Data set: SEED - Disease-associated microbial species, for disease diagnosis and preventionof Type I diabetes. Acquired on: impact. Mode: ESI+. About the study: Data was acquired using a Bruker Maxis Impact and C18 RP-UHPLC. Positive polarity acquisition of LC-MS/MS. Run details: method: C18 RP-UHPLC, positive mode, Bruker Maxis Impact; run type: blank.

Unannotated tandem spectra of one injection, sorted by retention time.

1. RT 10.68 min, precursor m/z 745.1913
745.1908 ... 1.00 / 226.9531 ... 0.02 / 265.9653 ... 0.01 / 743.6074 ... 0.01 / 743.5507 ... 0.01 / 525.8602 ... 0.01 / 737.5165 ... 0.01 / 447.3011 ... 0.01 / 158.9639 ... 0.01 / 409.7771 ... 0.01

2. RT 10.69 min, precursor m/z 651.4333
629.1049 ... 1.00 / 628.7694 ... 0.87 / 629.4397 ... 0.60 / 337.1089 ... 0.47 / 629.7736 ... 0.25 / 628.4296 ... 0.10 / 628.1004 ... 0.10 / 338.1128 ... 0.10 / 630.1088 ... 0.08

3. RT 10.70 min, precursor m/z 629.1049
629.1042 ... 1.00 / 317.1771 ... 0.01

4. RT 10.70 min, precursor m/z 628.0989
628.0981 ... 1.00 / 317.1753 ... 0.05 / 505.3440 ... 0.04 / 447.2970 ... 0.03 / 409.2733 ... 0.03 / 389.2563 ... 0.03 / 563.3839 ... 0.03 / 621.4270 ... 0.03 / 438.2927 ... 0.03 / 496.3393 ... 0.02

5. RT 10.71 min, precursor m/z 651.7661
629.1050 ... 1.00 / 628.7703 ... 0.90 / 629.4395 ... 0.61 / 337.1089 ... 0.43 / 629.7726 ... 0.28 / 628.0964 ... 0.12 / 630.1091 ... 0.11 / 628.4326 ... 0.10 / 338.1134 ... 0.09

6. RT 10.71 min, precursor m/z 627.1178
317.1761 ... 1.00 / 447.2982 ... 0.90 / 389.2544 ... 0.84 / 621.4309 ... 0.78 / 438.2938 ... 0.67 / 505.3419 ... 0.66 / 563.3830 ... 0.63 / 409.2743 ... 0.49 / 467.3149 ... 0.46 / 117.0914 ... 0.45

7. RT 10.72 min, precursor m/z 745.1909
745.1913 ... 1.00 / 629.1083 ... 0.02 / 226.9550 ... 0.02 / 265.9661 ... 0.02 / 467.3120 ... 0.01 / 743.5649 ... 0.01 / 629.4359 ... 0.01 / 743.5080 ... 0.01 / 447.2972 ... 0.01 / 438.2930 ... 0.01

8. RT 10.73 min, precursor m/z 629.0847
629.0845 ... 1.00 / 628.7502 ... 0.92 / 629.4189 ... 0.64 / 628.0784 ... 0.07 / 628.4137 ... 0.06 / 628.9393 ... 0.01

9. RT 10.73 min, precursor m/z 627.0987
447.2845 ... 1.00 / 621.4080 ... 0.86 / 389.2442 ... 0.78 / 563.3657 ... 0.76 / 505.3239 ... 0.74 / 317.1658 ... 0.64 / 409.2609 ... 0.62 / 438.2797 ... 0.57 / 380.2405 ... 0.52 / 467.3017 ... 0.51

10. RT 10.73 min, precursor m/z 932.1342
932.1326 ... 1.00 / 930.6240 ... 0.06 / 563.3627 ... 0.01 / 679.4492 ... 0.01 / 621.4067 ... 0.01

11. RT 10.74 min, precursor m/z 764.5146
764.5153 ... 1.00 / 745.1698 ... 0.05 / 744.8335 ... 0.05 / 745.5010 ... 0.04 / 226.9469 ... 0.02 / 745.8365 ... 0.02 / 496.3204 ... 0.01 / 438.2760 ... 0.01 / 628.7471 ... 0.01 / 525.3433 ... 0.01

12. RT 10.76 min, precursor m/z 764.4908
764.4910 ... 1.00 / 745.1451 ... 0.05 / 744.8068 ... 0.03 / 745.4808 ... 0.03 / 226.9406 ... 0.02 / 745.8118 ... 0.01 / 467.2812 ... 0.01 / 679.4288 ... 0.01 / 629.0633 ... 0.01 / 447.2717 ... 0.01

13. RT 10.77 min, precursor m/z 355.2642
355.2635 ... 1.00 / 90.9724 ... 0.13 / 80.9439 ... 0.08 / 82.9435 ... 0.04

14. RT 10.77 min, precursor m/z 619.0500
409.2473 ... 1.00 / 438.2672 ... 0.83 / 619.0499 ... 0.78 / 447.2706 ... 0.73 / 389.2314 ... 0.67 / 467.2857 ... 0.67 / 380.2270 ... 0.56 / 496.3069 ... 0.53 / 539.9796 ... 0.41 / 467.7901 ... 0.39

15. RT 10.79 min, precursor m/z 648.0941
628.7506 ... 1.00 / 629.0847 ... 0.94 / 629.4193 ... 0.47 / 337.0980 ... 0.25 / 648.0955 ... 0.21 / 629.7545 ... 0.20 / 630.0837 ... 0.04 / 338.1013 ... 0.04

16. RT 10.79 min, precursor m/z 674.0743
672.4388 ... 1.00 / 672.1041 ... 0.99 / 629.0861 ... 0.96 / 628.7495 ... 0.82 / 629.4189 ... 0.55 / 629.7555 ... 0.30 / 365.1292 ... 0.29 / 337.0994 ... 0.19 / 671.4373 ... 0.17 / 671.7684 ... 0.14

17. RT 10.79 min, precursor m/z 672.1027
628.7509 ... 1.00 / 672.1028 ... 0.96 / 629.0840 ... 0.87 / 629.4187 ... 0.65 / 648.4318 ... 0.32 / 629.7558 ... 0.26 / 648.0974 ... 0.25 / 647.7645 ... 0.24 / 647.4268 ... 0.16 / 648.7694 ... 0.08

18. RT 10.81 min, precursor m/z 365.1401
365.1407 ... 1.00 / 90.9778 ... 0.53 / 158.9661 ... 0.36 / 226.9550 ... 0.14 / 105.0350 ... 0.05 / 243.1025 ... 0.04

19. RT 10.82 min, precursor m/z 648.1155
628.7701 ... 1.00 / 629.1047 ... 0.91 / 648.1166 ... 0.72 / 629.4387 ... 0.50 / 337.1082 ... 0.31 / 629.7721 ... 0.19 / 630.1074 ... 0.05

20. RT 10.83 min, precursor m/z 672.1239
672.1250 ... 1.00 / 648.1168 ... 0.82 / 628.7692 ... 0.78 / 629.1039 ... 0.69 / 648.4503 ... 0.59 / 629.4411 ... 0.42 / 647.7779 ... 0.38 / 647.4446 ... 0.32 / 648.7869 ... 0.29 / 629.7717 ... 0.19

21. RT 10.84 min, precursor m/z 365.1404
365.1404 ... 1.00 / 90.9781 ... 0.45 / 158.9665 ... 0.37 / 226.9538 ... 0.12 / 243.1029 ... 0.05 / 363.2167 ... 0.03 / 105.0345 ... 0.03 / 129.9891 ... 0.03 / 163.0794 ... 0.02

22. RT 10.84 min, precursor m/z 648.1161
648.1164 ... 1.00 / 628.7697 ... 0.47 / 629.1048 ... 0.43 / 629.4374 ... 0.24 / 337.1092 ... 0.19 / 629.7728 ... 0.08 / 338.1110 ... 0.03 / 630.1082 ... 0.03

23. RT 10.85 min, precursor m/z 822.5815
822.5812 ... 1.00 / 764.5380 ... 0.04 / 764.2019 ... 0.03 / 764.8690 ... 0.02 / 226.9535 ... 0.01 / 438.2909 ... 0.01 / 496.3327 ... 0.01 / 765.2063 ... 0.01 / 525.3541 ... 0.01 / 467.8127 ... 0.01

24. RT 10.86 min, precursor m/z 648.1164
648.1167 ... 1.00 / 628.7703 ... 0.19 / 629.1046 ... 0.18 / 337.1090 ... 0.13 / 629.4387 ... 0.11 / 629.7737 ... 0.04 / 338.1117 ... 0.02 / 630.1155 ... 0.01 / 447.2962 ... 0.01

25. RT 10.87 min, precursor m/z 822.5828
822.5806 ... 1.00 / 764.5392 ... 0.04 / 764.2047 ... 0.03 / 764.8774 ... 0.03 / 765.1998 ... 0.01 / 438.2962 ... 0.01 / 409.2723 ... 0.01 / 226.9537 ... 0.01 / 612.4246 ... 0.01 / 496.3390 ... 0.01

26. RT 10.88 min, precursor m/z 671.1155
648.1165 ... 1.00 / 648.4510 ... 0.96 / 648.7850 ... 0.60 / 647.7786 ... 0.31 / 647.4442 ... 0.31 / 649.1205 ... 0.24 / 649.4570 ... 0.12 / 628.7655 ... 0.12 / 629.1055 ... 0.10 / 629.4355 ... 0.06

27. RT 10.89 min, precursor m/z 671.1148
648.4521 ... 1.00 / 648.1168 ... 0.89 / 648.7859 ... 0.61 / 649.1205 ... 0.31 / 647.7788 ... 0.29 / 647.4445 ... 0.28 / 649.4551 ... 0.10 / 629.1074 ... 0.07 / 628.7727 ... 0.06 / 226.9510 ... 0.04

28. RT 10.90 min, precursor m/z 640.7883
638.4355 ... 1.00 / 638.1006 ... 0.81 / 638.7712 ... 0.54 / 639.1035 ... 0.18 / 409.2729 ... 0.12 / 447.3009 ... 0.09 / 438.2918 ... 0.09 / 467.3157 ... 0.07 / 380.2502 ... 0.07 / 389.2558 ... 0.07

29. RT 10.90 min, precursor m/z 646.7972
337.1086 ... 1.00 / 628.7694 ... 0.72 / 629.1047 ... 0.56 / 629.4391 ... 0.24 / 447.2975 ... 0.16 / 621.4240 ... 0.14 / 505.3379 ... 0.11 / 563.3824 ... 0.10 / 467.3144 ... 0.10 / 496.3306 ... 0.09

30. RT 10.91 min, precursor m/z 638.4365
638.4366 ... 1.00 / 226.9528 ... 0.26 / 158.9657 ... 0.15 / 467.3169 ... 0.12 / 438.2966 ... 0.11 / 447.2953 ... 0.11 / 389.2570 ... 0.10 / 380.2497 ... 0.09 / 409.2730 ... 0.09 / 90.9769 ... 0.08

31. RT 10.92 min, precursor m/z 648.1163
648.1161 ... 1.00 / 337.1081 ... 0.03 / 628.7679 ... 0.02 / 629.1029 ... 0.01 / 629.4388 ... 0.01

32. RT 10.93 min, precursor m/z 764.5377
764.5376 ... 1.00 / 226.9548 ... 0.01 / 496.3397 ... 0.01 / 438.2946 ... 0.01 / 409.2727 ... 0.01 / 467.3179 ... 0.01 / 505.3403 ... 0.01

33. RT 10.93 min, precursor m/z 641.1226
638.4351 ... 1.00 / 638.1021 ... 0.85 / 638.7700 ... 0.61 / 639.1038 ... 0.24 / 409.2709 ... 0.16 / 438.2957 ... 0.15 / 447.2984 ... 0.13 / 380.2512 ... 0.13 / 496.3383 ... 0.12 / 467.3157 ... 0.12

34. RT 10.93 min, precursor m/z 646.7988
337.1078 ... 1.00 / 628.7664 ... 0.34 / 629.1049 ... 0.33 / 447.2968 ... 0.26 / 621.4257 ... 0.23 / 467.3173 ... 0.21 / 389.2529 ... 0.21 / 505.3370 ... 0.20 / 438.2913 ... 0.19 / 409.2715 ... 0.17

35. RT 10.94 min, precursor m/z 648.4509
648.4504 ... 1.00 / 337.1080 ... 0.02 / 628.7684 ... 0.01

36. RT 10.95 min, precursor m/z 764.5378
764.5377 ... 1.00 / 438.2941 ... 0.01 / 226.9509 ... 0.01 / 496.3358 ... 0.01 / 467.3135 ... 0.01 / 467.8157 ... 0.01 / 496.8388 ... 0.01

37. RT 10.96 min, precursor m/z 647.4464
647.4441 ... 1.00 / 337.1093 ... 0.15 / 447.2992 ... 0.04 / 621.4239 ... 0.04 / 628.7722 ... 0.04 / 629.1014 ... 0.04 / 389.2559 ... 0.03 / 563.3849 ... 0.03 / 467.3127 ... 0.03 / 505.3385 ... 0.03

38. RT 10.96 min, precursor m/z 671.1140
648.4514 ... 1.00 / 648.1163 ... 0.95 / 648.7857 ... 0.70 / 649.1204 ... 0.32 / 649.4538 ... 0.11 / 647.4446 ... 0.08 / 647.7792 ... 0.08 / 649.7904 ... 0.04

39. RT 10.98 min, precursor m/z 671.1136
648.4510 ... 1.00 / 648.1163 ... 0.95 / 648.7858 ... 0.71 / 649.1201 ... 0.30 / 649.4526 ... 0.11 / 647.4460 ... 0.06 / 647.7806 ... 0.05 / 649.7894 ... 0.04

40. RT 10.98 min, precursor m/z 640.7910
638.4380 ... 1.00 / 638.1011 ... 0.75 / 638.7700 ... 0.59 / 467.3142 ... 0.45 / 438.2934 ... 0.44 / 409.2732 ... 0.43 / 447.2973 ... 0.40 / 389.2554 ... 0.36 / 380.2509 ... 0.34 / 639.1054 ... 0.29

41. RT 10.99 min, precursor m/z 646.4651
337.1079 ... 1.00 / 621.4238 ... 0.77 / 447.2965 ... 0.67 / 389.2564 ... 0.61 / 505.3392 ... 0.59 / 438.2906 ... 0.55 / 467.3140 ... 0.43 / 563.3818 ... 0.42 / 496.3342 ... 0.40 / 409.2723 ... 0.40

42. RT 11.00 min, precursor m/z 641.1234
638.1019 ... 1.00 / 638.4393 ... 0.99 / 438.2959 ... 0.75 / 638.7704 ... 0.68 / 447.2978 ... 0.65 / 409.2732 ... 0.63 / 380.2522 ... 0.60 / 467.3171 ... 0.57 / 496.3382 ... 0.53 / 389.2560 ... 0.50

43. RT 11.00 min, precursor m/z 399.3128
399.3124 ... 1.00 / 396.4604 ... 0.14 / 129.9882 ... 0.09 / 397.4612 ... 0.08 / 397.2998 ... 0.03 / 90.9784 ... 0.03

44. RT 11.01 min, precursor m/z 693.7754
648.1172 ... 1.00 / 648.4510 ... 0.96 / 648.7850 ... 0.71 / 691.4726 ... 0.51 / 691.8072 ... 0.46 / 692.1422 ... 0.34 / 649.1235 ... 0.27 / 226.9533 ... 0.16 / 649.4532 ... 0.15 / 691.1353 ... 0.13

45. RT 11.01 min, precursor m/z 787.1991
764.5367 ... 1.00 / 764.2032 ... 0.85 / 764.8724 ... 0.70 / 765.2067 ... 0.35 / 765.5449 ... 0.15 / 783.8836 ... 0.08 / 765.8756 ... 0.07 / 783.5532 ... 0.07 / 785.5647 ... 0.06 / 784.2231 ... 0.06

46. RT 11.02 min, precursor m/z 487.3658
487.3666 ... 1.00 / 158.9670 ... 0.10 / 485.3978 ... 0.09 / 226.9527 ... 0.07 / 90.9761 ... 0.05 / 216.9223 ... 0.05 / 485.3471 ... 0.04 / 129.9880 ... 0.04

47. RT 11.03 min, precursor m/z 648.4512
648.4509 ... 1.00 / 337.1088 ... 0.01

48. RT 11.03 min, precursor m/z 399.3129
399.3132 ... 1.00 / 396.4623 ... 0.15 / 397.4647 ... 0.09 / 129.9881 ... 0.05 / 397.2913 ... 0.02

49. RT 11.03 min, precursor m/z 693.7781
648.4506 ... 1.00 / 648.1174 ... 0.98 / 648.7836 ... 0.79 / 691.8063 ... 0.63 / 691.4711 ... 0.61 / 692.1402 ... 0.44 / 649.1186 ... 0.30 / 649.4540 ... 0.14 / 226.9535 ... 0.11 / 690.7986 ... 0.09

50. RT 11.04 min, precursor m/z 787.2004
764.5373 ... 1.00 / 764.2041 ... 0.89 / 764.8710 ... 0.70 / 765.2047 ... 0.42 / 765.5414 ... 0.15 / 783.8831 ... 0.13 / 785.5616 ... 0.12 / 783.5526 ... 0.12 / 765.8759 ... 0.07 / 784.2164 ... 0.06

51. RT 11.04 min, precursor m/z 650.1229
648.4505 ... 1.00 / 648.1161 ... 0.93

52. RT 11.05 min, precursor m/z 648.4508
648.4507 ... 1.00 / 337.1082 ... 0.01

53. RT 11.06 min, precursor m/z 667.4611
648.1172 ... 1.00 / 648.4515 ... 0.94 / 648.7858 ... 0.55 / 667.4616 ... 0.22 / 649.1213 ... 0.19 / 649.4542 ... 0.06

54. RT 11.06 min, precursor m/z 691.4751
648.4520 ... 1.00 / 648.1182 ... 0.95 / 648.7856 ... 0.61 / 691.4748 ... 0.51 / 649.1203 ... 0.24 / 667.7963 ... 0.22 / 667.4614 ... 0.21 / 666.7925 ... 0.19 / 667.1296 ... 0.18 / 226.9539 ... 0.15

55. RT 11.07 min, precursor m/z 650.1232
648.4506 ... 1.00 / 648.1162 ... 0.92

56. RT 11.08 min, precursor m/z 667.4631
648.1163 ... 1.00 / 648.4508 ... 0.94 / 648.7845 ... 0.56 / 667.4622 ... 0.48 / 649.1188 ... 0.22 / 649.4540 ... 0.07

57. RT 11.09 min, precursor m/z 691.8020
648.1165 ... 1.00 / 648.4507 ... 0.89 / 691.8046 ... 0.71 / 667.4632 ... 0.59 / 648.7841 ... 0.56 / 667.7990 ... 0.40 / 666.7924 ... 0.31 / 668.1334 ... 0.26 / 667.1240 ... 0.25 / 649.1207 ... 0.22

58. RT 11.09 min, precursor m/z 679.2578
365.1404 ... 1.00 / 337.1087 ... 0.48 / 648.4521 ... 0.25 / 648.1188 ... 0.24 / 366.1423 ... 0.23 / 648.7823 ... 0.14 / 338.1133 ... 0.08 / 649.1160 ... 0.06 / 226.9521 ... 0.05 / 657.7783 ... 0.04

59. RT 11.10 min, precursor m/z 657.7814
657.7820 ... 1.00 / 317.1753 ... 0.33 / 447.2985 ... 0.16 / 389.2562 ... 0.11 / 467.3127 ... 0.10 / 505.3441 ... 0.09 / 409.2689 ... 0.09 / 438.2952 ... 0.09 / 621.4238 ... 0.08 / 226.9543 ... 0.08

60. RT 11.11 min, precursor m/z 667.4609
667.4620 ... 1.00 / 648.1159 ... 0.72 / 648.4512 ... 0.72 / 648.7851 ... 0.40 / 649.1185 ... 0.16 / 649.4544 ... 0.04
